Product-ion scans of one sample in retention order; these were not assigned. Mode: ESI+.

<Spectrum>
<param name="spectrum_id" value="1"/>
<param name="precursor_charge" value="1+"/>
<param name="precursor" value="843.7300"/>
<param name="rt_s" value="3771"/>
<productMz>826.6528 825.7375 785.7088 784.5969 783.6204 681.8406 506.2715 505.2530 459.2190 184.8147 184.0095</productMz>
<ab>0.06 0.34 0.03 0.03 0.03 0.02 0.03 0.13 0.07 0.02 1.00</ab>
</Spectrum>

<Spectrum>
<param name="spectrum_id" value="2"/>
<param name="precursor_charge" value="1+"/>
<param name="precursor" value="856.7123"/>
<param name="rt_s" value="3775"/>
<productMz>839.7442 838.5801 798.5955 797.7056 796.9046 770.5881 769.5255 715.6447 694.7523 673.6590 601.5601 600.6434 599.6054 184.0195</productMz>
<ab>0.04 0.06 0.05 0.11 0.06 0.06 0.19 0.13 0.05 0.03 0.02 0.02 0.02 1.00</ab>
</Spectrum>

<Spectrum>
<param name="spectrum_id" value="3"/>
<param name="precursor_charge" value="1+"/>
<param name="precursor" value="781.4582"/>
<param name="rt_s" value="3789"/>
<productMz>764.5140 763.7736 722.5415 721.5319 657.6981 656.6827 640.7135 536.5446 535.5988 524.5377 522.5582 521.5340 510.5963 509.5902 421.3596 420.3708 407.4345 393.2918 392.3245 389.4052 340.1158 184.0623</productMz>
<ab>0.23 0.16 0.29 0.30 0.16 0.24 0.15 0.08 0.07 0.08 0.11 0.07 0.21 0.23 0.07 0.08 1.00 0.09 0.13 0.39 0.12 0.10</ab>
</Spectrum>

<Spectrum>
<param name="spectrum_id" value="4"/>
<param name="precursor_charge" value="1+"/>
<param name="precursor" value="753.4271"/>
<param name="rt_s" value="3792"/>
<productMz>736.5167 735.7206 734.9086 710.5426 709.6318 612.6561 578.6782 536.6014 510.4590 509.5991 508.5345 482.5494 481.4185 393.2905 392.2869 390.3099 379.3876 365.2562 364.3120 362.2590 361.2906 340.0592</productMz>
<ab>0.16 0.35 0.10 0.09 0.08 0.10 0.06 0.07 0.07 0.06 0.07 0.15 0.10 0.80 1.00 0.08 0.51 0.07 0.10 0.22 0.38 0.08</ab>
</Spectrum>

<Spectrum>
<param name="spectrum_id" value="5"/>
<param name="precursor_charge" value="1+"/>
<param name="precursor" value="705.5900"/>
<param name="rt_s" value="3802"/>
<productMz>687.6154 579.4066 453.3623 185.0017 184.0204</productMz>
<ab>0.14 0.28 0.03 0.06 1.00</ab>
</Spectrum>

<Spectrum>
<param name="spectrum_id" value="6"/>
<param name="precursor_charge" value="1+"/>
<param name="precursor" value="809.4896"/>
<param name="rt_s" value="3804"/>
<productMz>792.4684 791.5540 750.6371 749.6164 685.6974 684.6737 626.6285 625.5612 538.6080 537.5668 536.5271 435.4326 417.4387 340.0575 333.3416 184.0282</productMz>
<ab>0.15 0.05 0.15 0.17 0.09 0.13 0.02 0.04 0.06 0.04 0.02 1.00 0.45 0.10 0.02 0.07</ab>
</Spectrum>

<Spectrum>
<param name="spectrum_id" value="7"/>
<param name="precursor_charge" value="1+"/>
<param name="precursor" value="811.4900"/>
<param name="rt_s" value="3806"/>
<productMz>794.5782 793.7124 752.5732 751.5550 686.6873 648.6394 631.6514 630.6372 628.5654 627.5569 626.5521 552.5055 551.5067 538.4996 537.4794 523.5200 437.5118 436.4660 435.4745 419.4152 417.4268 183.9985</productMz>
<ab>0.08 0.09 0.58 1.00 0.07 0.14 0.20 0.28 0.12 0.19 0.08 0.13 0.16 0.22 0.33 0.10 0.24 0.13 0.24 0.12 0.11 0.55</ab>
</Spectrum>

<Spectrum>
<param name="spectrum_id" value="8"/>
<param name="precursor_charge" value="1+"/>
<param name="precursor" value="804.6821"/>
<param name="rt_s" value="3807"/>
<productMz>787.6655 786.6570 745.5157 663.7288 621.5992 619.6467 605.5925 561.5152 549.5870 547.5281 533.4662 519.4450 507.4561 420.3226 185.0200 184.0013</productMz>
<ab>0.05 0.03 0.11 0.06 0.02 0.04 0.38 0.04 0.03 0.07 0.09 0.02 0.03 0.03 0.02 1.00</ab>
</Spectrum>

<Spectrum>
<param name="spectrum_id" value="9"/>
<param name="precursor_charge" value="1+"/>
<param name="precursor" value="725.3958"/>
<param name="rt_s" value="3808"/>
<productMz>708.5419 707.8474 706.9117 682.5804 681.6658 667.4224 666.5438 627.6116 601.6829 584.7134 542.6500 441.4095 440.4617 365.2558 364.2402 362.2562 361.2889 351.3277 339.9526 333.3099 325.3564 267.2945</productMz>
<ab>0.16 0.37 0.18 0.09 0.03 0.03 1.00 0.14 0.09 0.03 0.06 0.06 0.07 0.65 0.73 0.23 0.21 0.33 0.09 0.06 0.11 0.03</ab>
</Spectrum>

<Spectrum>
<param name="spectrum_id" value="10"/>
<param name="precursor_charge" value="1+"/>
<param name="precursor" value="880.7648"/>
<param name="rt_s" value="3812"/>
<productMz>880.7550 863.6275 837.7057 821.6854 739.7029 607.5667 605.5897 581.5129 579.5135 553.4691 184.0137</productMz>
<ab>0.02 0.16 0.03 0.03 0.02 0.06 1.00 0.10 0.34 0.17 0.03</ab>
</Spectrum>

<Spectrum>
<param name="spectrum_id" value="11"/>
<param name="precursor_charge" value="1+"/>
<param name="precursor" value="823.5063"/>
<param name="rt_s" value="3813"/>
<productMz>806.6273 805.9006 805.0264 764.6176 763.6383 578.5582 577.5537 564.6115 563.4841 552.5267 551.5382 550.5079 549.5004 538.5831 537.5880 524.4838 523.4783 495.5379 449.4558 431.4707 339.9316 184.0125</productMz>
<ab>0.14 0.11 0.06 0.11 0.10 0.09 0.11 0.04 0.07 0.24 0.45 0.24 0.34 0.05 0.07 0.10 0.17 0.04 1.00 0.51 0.13 0.22</ab>
</Spectrum>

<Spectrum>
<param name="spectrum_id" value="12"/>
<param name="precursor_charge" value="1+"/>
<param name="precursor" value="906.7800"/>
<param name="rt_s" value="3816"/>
<productMz>906.7830 889.8237 889.0017 847.7181 846.7690 821.6191 819.5506 770.6559 765.7538 723.7452 647.5900 646.5206 645.4579 631.6573 623.3627 607.5923 605.6382 579.5212 467.3810 286.9492 283.1470 183.9810</productMz>
<ab>0.30 0.20 0.07 0.70 0.04 0.13 0.03 0.07 0.04 0.04 0.04 0.04 0.04 1.00 0.04 0.24 0.10 0.50 0.03 0.09 0.03 0.06</ab>
</Spectrum>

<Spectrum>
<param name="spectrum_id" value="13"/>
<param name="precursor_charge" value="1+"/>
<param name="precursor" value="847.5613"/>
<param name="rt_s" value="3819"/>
<productMz>830.5752 829.7811 828.8243 662.7167 576.5189 575.5881 550.6053 547.5491 491.5387 473.5229 389.4325 322.0488 185.0377 184.0380</productMz>
<ab>0.12 0.06 0.05 0.04 0.06 0.05 0.03 0.02 1.00 0.71 0.02 0.17 0.10 0.60</ab>
</Spectrum>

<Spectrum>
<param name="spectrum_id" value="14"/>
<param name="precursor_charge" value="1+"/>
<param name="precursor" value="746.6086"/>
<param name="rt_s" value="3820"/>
<productMz>729.6389 728.6848 703.5170 605.6010 184.8502 184.0046</productMz>
<ab>0.02 0.02 0.12 0.65 0.03 1.00</ab>
</Spectrum>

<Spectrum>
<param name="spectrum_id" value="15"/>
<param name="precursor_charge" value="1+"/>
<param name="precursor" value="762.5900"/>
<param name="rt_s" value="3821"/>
<productMz>744.5363 621.6064 577.5804 186.0131 185.0053 184.0407</productMz>
<ab>0.04 0.06 0.45 0.09 0.25 1.00</ab>
</Spectrum>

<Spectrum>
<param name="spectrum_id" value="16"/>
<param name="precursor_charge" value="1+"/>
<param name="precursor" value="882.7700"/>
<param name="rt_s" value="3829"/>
<productMz>865.6376 864.3480 823.6743 795.6426 741.8299 623.5383 622.6262 608.6204 607.6115 606.6169 605.5925 583.4944 582.5253 581.5175 580.5150 579.5057 508.5530 507.6069 184.0360</productMz>
<ab>0.53 0.04 0.03 0.03 0.03 0.02 0.05 0.03 1.00 0.71 0.19 0.11 0.12 0.50 0.38 0.13 0.27 0.08 0.13</ab>
</Spectrum>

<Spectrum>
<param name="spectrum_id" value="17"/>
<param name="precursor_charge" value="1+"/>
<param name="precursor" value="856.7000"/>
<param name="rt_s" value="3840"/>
<productMz>856.7008 839.7747 838.9419 797.6181 796.6776 770.6219 769.5558 715.7113 601.6221 599.5596 583.5164 582.5577 581.5784 580.5925 579.5634 555.5063 554.4901 553.4804 547.4803 537.6083 510.4924 184.0106</productMz>
<ab>0.32 0.27 0.09 0.09 0.05 0.04 0.14 0.08 0.06 0.05 0.13 0.14 1.00 0.75 0.23 0.42 0.41 0.14 0.03 0.07 0.04 0.63</ab>
</Spectrum>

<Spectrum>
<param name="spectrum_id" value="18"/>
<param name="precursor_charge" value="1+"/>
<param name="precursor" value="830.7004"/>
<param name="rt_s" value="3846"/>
<productMz>813.7810 813.0248 812.2308 772.6481 771.5511 705.6339 689.7043 668.6871 647.6662 645.7449 585.6126 575.6241 573.5220 561.5439 559.5157 557.5800 545.5141 533.5490 531.5441 521.5690 184.8405 184.0293</productMz>
<ab>0.11 0.04 0.02 0.03 0.11 0.02 1.00 0.11 0.03 0.03 0.02 0.07 0.06 0.03 0.08 0.02 0.03 0.04 0.02 0.04 0.03 0.79</ab>
</Spectrum>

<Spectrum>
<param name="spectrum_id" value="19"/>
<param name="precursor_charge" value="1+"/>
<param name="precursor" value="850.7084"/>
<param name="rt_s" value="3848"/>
<productMz>833.7209 832.5907 815.7451 792.6749 791.6295 790.6395 782.7255 763.5908 709.6262 651.5905 605.6503 591.6277 579.5754 578.5361 577.5502 565.5563 563.5511 551.5351 550.5081 549.5717 521.5361 184.0063</productMz>
<ab>0.34 0.14 0.14 0.06 0.15 0.04 0.04 0.06 0.10 0.17 0.09 0.04 0.28 0.07 1.00 0.08 0.13 0.74 0.05 0.18 0.04 0.07</ab>
</Spectrum>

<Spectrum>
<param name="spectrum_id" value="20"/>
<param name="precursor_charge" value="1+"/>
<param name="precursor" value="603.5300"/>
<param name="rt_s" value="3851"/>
<productMz>586.6586 585.6067 547.4473 529.5962 347.3498 341.3111 339.3068 333.1626 321.2713 319.2417 313.2639 305.2004 267.2772 265.2303 263.1902 247.2250 245.2880 191.0721 163.0897 151.1799 149.0804 135.1294</productMz>
<ab>0.07 0.20 0.07 0.21 0.07 0.76 0.13 0.15 0.22 0.16 0.05 0.07 0.09 1.00 0.14 0.18 0.07 0.04 0.07 0.05 0.10 0.08</ab>
</Spectrum>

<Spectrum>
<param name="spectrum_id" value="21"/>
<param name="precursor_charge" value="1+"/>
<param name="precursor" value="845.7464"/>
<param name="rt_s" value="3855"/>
<productMz>845.7366 828.7484 827.7423 826.7823 786.6910 719.5187 704.6893 660.6678 599.5125 585.6113 576.5182 575.5149 574.5239 573.4792 523.4410 507.2942 505.3459 497.5169 496.5174 459.2352 185.0130 184.0215</productMz>
<ab>0.12 0.13 0.24 0.03 0.02 0.04 0.04 0.05 0.02 0.03 0.03 0.02 0.03 0.03 0.03 0.03 0.03 0.02 0.03 0.03 0.03 1.00</ab>
</Spectrum>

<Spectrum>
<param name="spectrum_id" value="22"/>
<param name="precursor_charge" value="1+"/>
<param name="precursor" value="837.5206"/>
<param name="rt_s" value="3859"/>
<productMz>820.5215 819.7983 778.6251 652.6420 463.4822 445.4973 339.9694</productMz>
<ab>0.10 0.02 0.07 0.05 1.00 0.56 0.13</ab>
</Spectrum>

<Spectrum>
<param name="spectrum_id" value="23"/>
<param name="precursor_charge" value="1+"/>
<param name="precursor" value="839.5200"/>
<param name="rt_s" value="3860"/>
<productMz>822.6257 780.6847 779.6655 659.8146 658.7512 654.7008 653.4885 580.5798 579.5171 566.6030 565.5566 564.5733 563.6476 552.5576 551.5831 465.4797 463.4908 447.4833 446.4738 445.5045 340.0811 184.0648</productMz>
<ab>0.38 0.94 0.41 0.07 0.10 0.45 0.07 0.07 0.07 0.25 0.32 0.65 0.30 0.16 0.13 1.00 0.82 0.50 0.35 0.45 0.08 0.07</ab>
</Spectrum>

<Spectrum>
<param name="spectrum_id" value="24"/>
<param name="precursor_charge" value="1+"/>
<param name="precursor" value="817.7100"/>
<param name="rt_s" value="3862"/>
<productMz>801.8181 800.7763 799.6823 782.8351 759.5941 758.5794 703.6713 676.6974 632.6522 600.6230 578.6152 572.5485 550.5456 549.5313 544.4199 505.2824 496.4781 495.4759 287.2067 281.1413 185.0614 184.0422</productMz>
<ab>0.04 0.32 0.18 0.05 0.10 0.12 0.04 0.07 0.10 0.05 0.05 0.05 0.27 0.12 0.06 0.04 0.34 0.26 0.04 0.04 0.06 1.00</ab>
</Spectrum>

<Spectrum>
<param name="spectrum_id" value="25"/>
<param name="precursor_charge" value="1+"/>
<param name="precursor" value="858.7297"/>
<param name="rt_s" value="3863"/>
<productMz>858.7409 841.8448 840.8000 800.6882 799.5942 772.5984 771.6274 717.7251 696.8202 674.6755 673.6138 617.5658 601.5781 599.5462 587.5844 577.6569 575.5295 573.5154 561.5211 282.9922 185.0163 184.0383</productMz>
<ab>0.13 0.20 0.05 0.03 0.08 0.04 0.14 0.66 0.06 0.02 0.07 0.02 0.04 0.06 0.02 0.08 0.04 0.02 0.08 0.16 0.05 1.00</ab>
</Spectrum>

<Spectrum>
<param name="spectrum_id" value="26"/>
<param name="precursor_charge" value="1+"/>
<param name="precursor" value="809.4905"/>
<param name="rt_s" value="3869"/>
<productMz>792.6453 791.7943 750.5637 749.5222 685.6578 684.6843 626.6366 625.5831 564.6112 550.5067 549.5886 538.4999 537.4989 536.4877 535.5870 523.5563 510.4842 509.5889 435.4142 417.4841 339.9586 183.9799</productMz>
<ab>0.13 0.15 0.67 1.00 0.19 0.32 0.11 0.17 0.08 0.15 0.13 0.30 0.36 0.12 0.17 0.08 0.08 0.08 0.70 0.30 0.10 0.46</ab>
</Spectrum>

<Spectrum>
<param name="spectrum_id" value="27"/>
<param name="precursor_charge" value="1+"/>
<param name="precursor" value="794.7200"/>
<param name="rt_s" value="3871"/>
<productMz>777.7263 735.6498 653.6253 577.5676 576.5396 551.5559 550.5328 549.5324 548.5076 547.5454 537.5595 535.5505 523.5106 522.5189 521.5065 520.5100 497.5518 496.4768 495.4763 494.4818 493.4822 184.0477</productMz>
<ab>0.27 0.31 0.34 0.22 0.12 0.26 0.14 0.66 0.26 0.07 0.10 0.10 1.00 0.53 0.42 0.09 0.11 0.11 0.29 0.21 0.08 0.36</ab>
</Spectrum>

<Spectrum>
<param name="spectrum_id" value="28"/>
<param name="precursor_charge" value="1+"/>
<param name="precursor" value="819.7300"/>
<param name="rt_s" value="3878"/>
<productMz>802.7424 801.7090 784.7474 634.6182 604.5635 602.5589 601.5458 576.5182 575.5129 574.5366 573.5269 550.5118 549.6014 548.5034 547.4940 546.5229 522.4785 521.4857 520.4673 519.4492 463.2482 184.0057</productMz>
<ab>0.69 0.07 0.09 0.05 0.06 0.31 0.10 0.24 0.12 0.47 0.19 0.09 0.05 1.00 0.47 0.06 0.48 0.30 0.34 0.20 0.07 0.13</ab>
</Spectrum>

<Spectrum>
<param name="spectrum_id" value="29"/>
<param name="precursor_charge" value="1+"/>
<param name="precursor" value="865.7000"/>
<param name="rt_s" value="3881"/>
<productMz>848.5239 847.7593 834.7851 833.7261 806.7242 795.6464 783.6831 780.6967 769.7385 741.6469 729.7314 681.6697 680.7021 669.6676 668.7680 613.6108 578.6373 566.6477 509.2326 463.2721 198.0044 197.0279</productMz>
<ab>0.17 0.41 0.13 0.37 1.00 0.10 0.26 0.11 0.10 0.11 0.10 0.10 0.09 0.17 0.10 0.10 0.08 0.09 0.14 0.13 0.27 0.54</ab>
</Spectrum>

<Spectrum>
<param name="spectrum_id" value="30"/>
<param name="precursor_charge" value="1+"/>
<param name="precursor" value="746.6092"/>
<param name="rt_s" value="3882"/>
<productMz>728.7958 703.5053 606.2390 605.5944 184.8395 184.0259</productMz>
<ab>0.03 0.11 0.03 0.76 0.04 1.00</ab>
</Spectrum>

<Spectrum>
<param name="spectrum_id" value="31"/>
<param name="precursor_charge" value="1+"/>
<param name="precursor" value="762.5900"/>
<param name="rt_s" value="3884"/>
<productMz>744.8015 621.6565 577.5752 378.3559 186.0041 185.0196 184.0352</productMz>
<ab>0.03 0.06 0.47 0.03 0.09 0.21 1.00</ab>
</Spectrum>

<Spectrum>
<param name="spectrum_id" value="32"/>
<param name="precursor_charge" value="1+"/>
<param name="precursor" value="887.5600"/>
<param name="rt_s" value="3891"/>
<productMz>822.7523 712.1613 665.6465 609.3313 605.5530 461.3189 424.8208 402.0879 331.3279 283.0187 184.0735</productMz>
<ab>0.04 0.03 0.04 0.03 0.15 0.03 0.03 0.04 0.04 1.00 0.32</ab>
</Spectrum>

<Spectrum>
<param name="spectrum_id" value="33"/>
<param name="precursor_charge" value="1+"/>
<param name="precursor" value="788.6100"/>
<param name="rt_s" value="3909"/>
<productMz>771.6330 770.6740 729.5475 647.7112 603.5802 185.0365 184.0181</productMz>
<ab>0.03 0.04 0.05 0.06 0.49 0.04 1.00</ab>
</Spectrum>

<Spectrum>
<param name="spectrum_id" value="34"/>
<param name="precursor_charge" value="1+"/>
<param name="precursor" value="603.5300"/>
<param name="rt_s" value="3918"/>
<productMz>586.5231 585.5344 547.5167 529.5840 445.2707 341.2773 339.2717 333.1719 323.1299 321.2710 319.2362 267.2384 266.2490 265.1902 263.2748 247.1717 245.1974 177.1635 165.0636 163.0510 149.1416 135.0633</productMz>
<ab>0.16 0.22 0.09 0.23 0.04 0.80 0.17 0.10 0.05 0.22 0.17 0.09 0.04 1.00 0.18 0.18 0.10 0.05 0.06 0.09 0.09 0.07</ab>
</Spectrum>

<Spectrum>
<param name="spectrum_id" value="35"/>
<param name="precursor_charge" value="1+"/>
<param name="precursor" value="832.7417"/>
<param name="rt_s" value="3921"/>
<productMz>815.7571 797.8293 773.5488 706.5577 691.7109 615.5432 601.5515 589.5547 587.5201 577.5392 575.5335 573.5085 563.5331 561.5242 559.5154 549.4839 547.5027 535.5114 533.4817 521.5361 519.4459 184.0006</productMz>
<ab>0.44 0.06 0.08 0.05 0.07 0.03 0.05 0.14 0.28 0.37 0.45 0.09 0.05 1.00 0.11 0.06 0.55 0.29 0.46 0.03 0.03 0.32</ab>
</Spectrum>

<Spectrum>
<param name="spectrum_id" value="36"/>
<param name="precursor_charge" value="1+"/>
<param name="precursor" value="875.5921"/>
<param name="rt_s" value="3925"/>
<productMz>858.7136 857.7967 690.7014 647.5244 646.4976 645.5176 621.5280 619.5084 618.5289 617.5121 597.5810 595.4833 593.5588 576.6015 547.4984 546.4964 545.4851 519.5471 501.5657 352.2295 351.2602 321.9169</productMz>
<ab>0.15 0.08 0.09 0.19 0.34 0.13 0.09 0.17 0.34 0.15 0.09 0.08 0.08 0.11 0.06 0.27 0.16 1.00 0.82 0.08 0.08 0.10</ab>
</Spectrum>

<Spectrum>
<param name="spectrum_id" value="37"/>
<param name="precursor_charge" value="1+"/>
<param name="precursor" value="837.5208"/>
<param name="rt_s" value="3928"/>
<productMz>820.5783 819.7485 778.6819 777.6550 652.6067 651.5605 583.5263 578.6574 577.5750 569.5513 566.5858 565.5479 564.5825 563.5659 551.5502 549.5576 538.5032 537.5211 463.4968 445.4741 339.9849 184.0157</productMz>
<ab>0.09 0.05 0.41 0.11 0.28 0.06 0.04 0.03 0.06 0.03 0.06 0.13 0.07 0.10 0.06 0.05 0.05 0.09 1.00 0.51 0.13 0.08</ab>
</Spectrum>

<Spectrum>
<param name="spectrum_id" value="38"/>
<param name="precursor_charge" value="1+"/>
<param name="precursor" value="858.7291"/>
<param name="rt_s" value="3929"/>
<productMz>858.7350 841.7755 840.8920 823.8078 799.6584 717.7187 673.6141 613.6094 603.5827 601.5585 599.5197 589.6075 587.5441 575.5255 573.5042 561.5426 559.4973 549.5230 535.4912 282.9626 184.9270 184.0132</productMz>
<ab>0.06 0.62 0.06 0.09 0.04 0.16 0.05 0.07 0.40 0.21 0.06 0.06 0.47 0.08 0.36 0.38 0.45 0.31 0.06 0.08 0.04 1.00</ab>
</Spectrum>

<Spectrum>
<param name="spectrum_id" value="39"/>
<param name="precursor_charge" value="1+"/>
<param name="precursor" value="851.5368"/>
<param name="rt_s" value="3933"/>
<productMz>834.6475 833.5342 816.7900 792.7519 791.6579 622.4797 595.5458 594.5300 593.5030 580.5429 579.5554 578.5631 577.5720 568.5623 552.5236 551.5201 550.5358 549.5309 523.4705 477.5168 459.4902 339.9215</productMz>
<ab>0.23 0.39 0.09 0.14 0.15 0.08 0.13 0.15 0.09 0.17 0.31 0.60 0.89 0.10 0.35 0.69 0.17 0.16 0.20 1.00 0.64 0.11</ab>
</Spectrum>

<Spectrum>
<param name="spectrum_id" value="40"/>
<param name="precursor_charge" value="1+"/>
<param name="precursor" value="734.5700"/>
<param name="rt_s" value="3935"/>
<productMz>719.5428 717.6620 716.7682 701.6201 481.4069 463.3770 406.4562 184.9482 184.0410</productMz>
<ab>0.05 0.13 0.05 0.17 0.02 0.09 0.03 0.05 1.00</ab>
</Spectrum>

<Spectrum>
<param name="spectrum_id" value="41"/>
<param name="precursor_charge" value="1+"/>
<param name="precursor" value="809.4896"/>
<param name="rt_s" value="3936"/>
<productMz>792.6883 791.7497 750.5877 749.5430 684.7428 626.5905 625.5696 564.5669 563.5464 552.5432 551.5427 550.5459 549.5436 538.5494 537.5255 536.5229 535.5237 523.5307 510.4730 435.4705 417.4424 184.0262</productMz>
<ab>0.13 0.13 0.75 1.00 0.12 0.14 0.18 0.14 0.15 0.16 0.17 0.32 0.24 0.54 0.64 0.34 0.31 0.16 0.14 0.52 0.22 0.44</ab>
</Spectrum>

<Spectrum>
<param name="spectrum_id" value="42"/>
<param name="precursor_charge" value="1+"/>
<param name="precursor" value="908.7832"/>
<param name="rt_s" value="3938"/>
<productMz>834.1998 710.0128 680.8477 362.4350 301.3106 286.9893 283.0192 221.0567 184.0730 113.0189 110.8935 95.0853 93.8774</productMz>
<ab>0.04 0.03 0.03 0.03 0.04 0.15 0.17 0.03 1.00 0.03 0.03 0.04 0.03</ab>
</Spectrum>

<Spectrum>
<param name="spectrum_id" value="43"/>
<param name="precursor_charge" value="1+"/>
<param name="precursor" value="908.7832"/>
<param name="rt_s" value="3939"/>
<productMz>891.7771 890.5745 873.8412 650.5771 649.6169 648.5380 637.5946 635.5173 633.5955 623.6297 609.5095 607.6231 589.5483 587.5418 579.6293 575.6131 563.5153 561.5020 311.2496 293.1825 287.0191 282.9564</productMz>
<ab>0.85 0.08 0.04 0.05 0.23 0.14 0.09 0.09 0.15 0.09 0.19 0.11 0.36 0.09 0.10 0.09 1.00 0.19 0.07 0.05 0.06 0.09</ab>
</Spectrum>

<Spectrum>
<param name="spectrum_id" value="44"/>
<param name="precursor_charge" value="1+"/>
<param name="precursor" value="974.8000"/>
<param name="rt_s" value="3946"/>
<productMz>957.8558 956.8561 939.9461 887.7373 701.5749 700.6089 675.6746 674.6884 654.7306 653.5853 652.5756 651.6639 650.8841 647.6052 629.6205 628.6277 627.6014 626.5757 625.6598 313.2401 311.3109 296.2633</productMz>
<ab>1.00 0.02 0.04 0.03 0.13 0.08 0.08 0.05 0.03 0.15 0.14 0.09 0.03 0.03 0.21 0.23 0.38 0.30 0.12 0.04 0.02 0.02</ab>
</Spectrum>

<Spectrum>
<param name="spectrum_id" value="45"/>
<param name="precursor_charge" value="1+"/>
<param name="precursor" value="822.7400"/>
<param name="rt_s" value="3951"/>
<productMz>805.7917 804.7460 605.6055 604.6093 603.5937 579.6057 578.5767 577.5712 576.5774 575.5544 563.5759 551.5573 550.5536 549.5643 548.5498 547.5182 537.5549 535.5272 523.5238 522.5333 521.5134 184.0487</productMz>
<ab>0.43 0.08 0.25 0.17 0.04 0.03 0.03 0.69 0.51 0.13 0.04 1.00 0.75 0.53 0.10 0.03 0.05 0.03 0.91 0.95 0.34 0.02</ab>
</Spectrum>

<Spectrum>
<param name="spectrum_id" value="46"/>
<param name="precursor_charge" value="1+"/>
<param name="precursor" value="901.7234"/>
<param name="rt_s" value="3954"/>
<productMz>884.7950 883.8412 673.5859 651.6341 648.5770 647.5201 645.5115 625.5995 623.6106 621.5066 619.4919 604.6074 602.5728 601.5974 599.6510 597.5973 575.5082 572.4630 571.4751 549.5154 353.2197 184.0283</productMz>
<ab>0.13 0.02 0.50 0.05 0.02 1.00 0.82 0.06 0.06 0.07 0.71 0.03 0.07 0.03 0.03 0.32 0.02 0.02 0.83 0.09 0.09 0.05</ab>
</Spectrum>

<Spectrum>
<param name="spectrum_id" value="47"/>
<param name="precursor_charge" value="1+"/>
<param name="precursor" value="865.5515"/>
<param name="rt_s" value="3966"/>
<productMz>848.5593 847.5231 806.7856 491.5015 473.5059 389.4402 340.0439</productMz>
<ab>0.08 0.03 0.03 1.00 0.64 0.02 0.11</ab>
</Spectrum>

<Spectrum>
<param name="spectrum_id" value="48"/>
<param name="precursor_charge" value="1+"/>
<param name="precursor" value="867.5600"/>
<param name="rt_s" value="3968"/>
<productMz>850.5433 849.4779 808.7085 807.8093 782.6429 613.5693 611.5273 607.6455 585.5854 511.3481 509.3793 493.5526 492.5366 491.5100 475.5382 474.5642 473.5273 463.2398 342.0135 341.0015 340.0737 283.2057</productMz>
<ab>0.22 0.19 0.55 0.16 0.74 0.03 0.06 0.03 0.08 0.03 0.03 1.00 0.40 0.68 0.59 0.36 0.56 0.04 0.09 0.05 0.15 0.03</ab>
</Spectrum>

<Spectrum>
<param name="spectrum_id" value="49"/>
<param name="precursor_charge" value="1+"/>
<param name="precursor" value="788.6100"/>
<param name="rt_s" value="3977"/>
<productMz>771.7410 770.9201 745.6364 729.5389 647.5995 603.5889 545.5037 532.4393 524.4315 460.1268 184.9895 184.0000</productMz>
<ab>0.03 0.04 0.03 0.09 0.08 0.64 0.02 0.02 0.03 0.02 0.05 1.00</ab>
</Spectrum>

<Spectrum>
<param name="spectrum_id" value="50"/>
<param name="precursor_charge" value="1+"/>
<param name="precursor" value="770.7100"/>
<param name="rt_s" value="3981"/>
<productMz>753.5726 711.5713 629.6070 553.5596 552.5410 551.5977 525.5270 524.5234 523.5067 497.4797 496.4760 495.4796 469.4368 468.4435 184.0206</productMz>
<ab>0.04 0.06 0.12 0.24 0.16 0.04 1.00 0.77 0.22 0.63 0.60 0.19 0.02 0.02 0.10</ab>
</Spectrum>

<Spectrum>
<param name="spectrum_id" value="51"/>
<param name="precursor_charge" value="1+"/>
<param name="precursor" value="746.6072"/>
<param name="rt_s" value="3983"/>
<productMz>728.8786 703.5399 605.6209 184.0171</productMz>
<ab>0.03 0.09 0.79 1.00</ab>
</Spectrum>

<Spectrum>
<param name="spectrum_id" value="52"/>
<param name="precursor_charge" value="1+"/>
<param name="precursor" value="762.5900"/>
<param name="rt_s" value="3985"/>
<productMz>745.7374 744.7909 621.6008 577.5663 186.0590 185.0393 184.0350</productMz>
<ab>0.02 0.04 0.05 0.52 0.08 0.23 1.00</ab>
</Spectrum>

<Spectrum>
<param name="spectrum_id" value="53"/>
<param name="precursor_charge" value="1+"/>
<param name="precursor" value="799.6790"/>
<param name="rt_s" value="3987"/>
<productMz>781.6539 740.6367 627.6488 605.6956 599.5466 573.5356 572.5295 571.5116 549.5770 547.3936 546.4692 545.5146 544.4692 543.4811 523.5201 521.4991 517.4591 461.3021 460.3613 459.2708 194.9637 184.1225</productMz>
<ab>0.12 0.13 0.11 0.09 0.14 0.15 0.22 0.88 0.14 0.09 0.15 0.77 0.29 1.00 0.11 0.11 0.19 0.15 0.09 0.15 0.08 0.06</ab>
</Spectrum>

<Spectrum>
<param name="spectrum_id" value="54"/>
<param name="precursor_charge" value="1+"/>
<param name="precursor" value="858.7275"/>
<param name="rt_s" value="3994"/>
<productMz>841.7997 840.9127 823.7569 799.6302 771.6638 717.8710 673.6595 603.6565 602.5695 601.5327 599.5563 591.6712 589.6367 587.5247 585.6125 577.5945 561.5671 549.5502 537.5348 287.1919 283.0040 184.0226</productMz>
<ab>0.61 0.09 0.09 0.09 0.12 0.10 0.08 0.12 0.07 0.19 0.22 0.11 0.09 0.07 0.11 0.17 0.11 0.10 0.73 0.08 0.21 1.00</ab>
</Spectrum>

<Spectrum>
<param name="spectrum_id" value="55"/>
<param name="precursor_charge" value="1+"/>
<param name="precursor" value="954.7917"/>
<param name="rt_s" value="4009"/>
<productMz>938.8628 937.8210 819.6088 698.5661 697.4390 674.5775 673.5566 672.5681 671.5504 651.6987 650.6298 649.6415 628.5402 627.5552 626.5872 625.6288 623.6627 610.5678 609.6458 605.6526 604.6105 352.2553</productMz>
<ab>0.28 0.06 0.06 0.22 0.08 0.07 1.00 0.79 0.18 0.06 0.07 0.07 0.05 0.55 0.45 0.21 0.05 0.32 0.10 0.06 0.05 0.05</ab>
</Spectrum>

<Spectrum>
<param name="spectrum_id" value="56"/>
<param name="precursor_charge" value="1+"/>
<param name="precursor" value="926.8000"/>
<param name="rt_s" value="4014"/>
<productMz>909.8453 908.7763 891.9126 671.5573 655.5779 654.6393 653.6714 645.5203 627.5764 626.6663 625.6733 605.6116 604.6175 603.5811 599.5235 581.5948 580.5643 579.5677 578.5482 577.5378 576.5297 351.2782</productMz>
<ab>1.00 0.06 0.05 0.28 0.09 0.05 0.06 0.25 0.17 0.12 0.05 0.06 0.05 0.05 0.27 0.10 0.18 0.17 0.08 0.17 0.08 0.04</ab>
</Spectrum>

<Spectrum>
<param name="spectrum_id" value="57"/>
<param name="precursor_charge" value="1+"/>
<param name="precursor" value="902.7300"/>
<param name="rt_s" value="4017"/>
<productMz>885.8431 674.5692 673.6105 647.1283 646.5166 645.5450 624.5322 623.6989 618.5304 617.4803 603.5189 574.5305 573.5135 552.6024 551.6158 352.2273 351.2192</productMz>
<ab>0.13 0.09 0.03 0.05 1.00 0.48 0.07 0.02 0.08 0.05 0.21 0.41 0.27 0.07 0.04 0.07 0.11</ab>
</Spectrum>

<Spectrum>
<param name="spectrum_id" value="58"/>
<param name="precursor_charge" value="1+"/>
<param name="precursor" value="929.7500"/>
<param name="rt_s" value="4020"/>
<productMz>911.5091 793.6221 701.5867 675.5776 674.6052 673.5521 672.5235 671.5824 649.5983 647.5364 646.5352 645.5245 644.5196 625.5593 623.4869 601.5424 600.5203 599.5378 597.5039 578.5685 571.4844 352.2952</productMz>
<ab>0.04 0.04 0.04 0.29 0.04 0.61 0.27 0.07 0.08 1.00 0.21 0.10 0.04 0.28 0.11 0.26 0.28 0.22 0.23 0.05 0.04 0.05</ab>
</Spectrum>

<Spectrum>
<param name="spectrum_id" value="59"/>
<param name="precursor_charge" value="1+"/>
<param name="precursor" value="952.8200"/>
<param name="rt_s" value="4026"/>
<productMz>935.8935 934.9761 917.8781 655.6392 653.6000 652.6089 651.6069 625.5469 605.5986 604.6053 603.6088 602.5923</productMz>
<ab>1.00 0.03 0.06 0.02 0.36 0.29 0.08 0.02 0.22 0.22 0.09 0.02</ab>
</Spectrum>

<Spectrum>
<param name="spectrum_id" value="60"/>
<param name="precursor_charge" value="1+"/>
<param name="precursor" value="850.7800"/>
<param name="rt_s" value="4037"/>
<productMz>833.8276 832.7671 605.5842 604.6012 603.5952 579.5745 578.5789 577.5764 576.5849 575.5702 552.2874 551.5302 550.5598 549.5519</productMz>
<ab>0.25 0.12 0.35 0.37 0.10 0.21 0.22 0.26 0.18 0.05 0.04 0.79 1.00 0.37</ab>
</Spectrum>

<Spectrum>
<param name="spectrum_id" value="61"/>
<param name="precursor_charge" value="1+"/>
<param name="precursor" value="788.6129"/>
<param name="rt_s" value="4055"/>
<productMz>771.5922 770.6791 729.5467 647.6807 603.5876 504.8539 475.4813 460.1063 185.0129 184.0201</productMz>
<ab>0.04 0.05 0.07 0.03 0.47 0.03 0.02 0.02 0.05 1.00</ab>
</Spectrum>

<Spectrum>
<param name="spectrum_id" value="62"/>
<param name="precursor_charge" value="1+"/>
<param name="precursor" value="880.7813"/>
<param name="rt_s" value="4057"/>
<productMz>863.8270 821.7935 626.5810 625.5666 624.5562 623.5496 621.5585 609.5601 604.6077 603.5815 602.5880 601.5624 600.5507 599.5355 598.5258 597.5317 578.5919 577.5370 576.5430 575.5217 571.5026 535.5430</productMz>
<ab>0.13 0.05 0.28 0.40 0.26 0.42 0.02 0.04 0.02 0.04 0.02 0.04 0.19 0.33 0.68 1.00 0.02 0.03 0.07 0.09 0.03 0.26</ab>
</Spectrum>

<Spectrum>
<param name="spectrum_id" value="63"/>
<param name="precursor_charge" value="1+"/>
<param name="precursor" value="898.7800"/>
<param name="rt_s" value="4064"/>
<productMz>881.8087 863.8030 653.5930 627.5584 625.5486 599.5406 597.5109 579.5413 578.1593 577.5470 551.5349 369.3312 313.2500 295.2045 287.1895 269.2085</productMz>
<ab>1.00 0.05 0.05 0.06 0.66 0.08 0.10 0.03 0.03 0.54 0.55 0.02 0.10 0.03 0.04 0.02</ab>
</Spectrum>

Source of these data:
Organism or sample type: Homo sapiens
Instrument: LTQ Orbitrap Velos
Preparation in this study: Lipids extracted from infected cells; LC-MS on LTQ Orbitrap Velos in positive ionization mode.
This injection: strain: 2B4; treatment: icSARS-CoV delta ORF6 mutant infection; dose: MOI 5; material: cells; time: 24 h post-infection; method: lipidomics, positive ionization, LTQ Orbitrap Velos
Data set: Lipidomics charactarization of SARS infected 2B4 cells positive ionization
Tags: proteomics
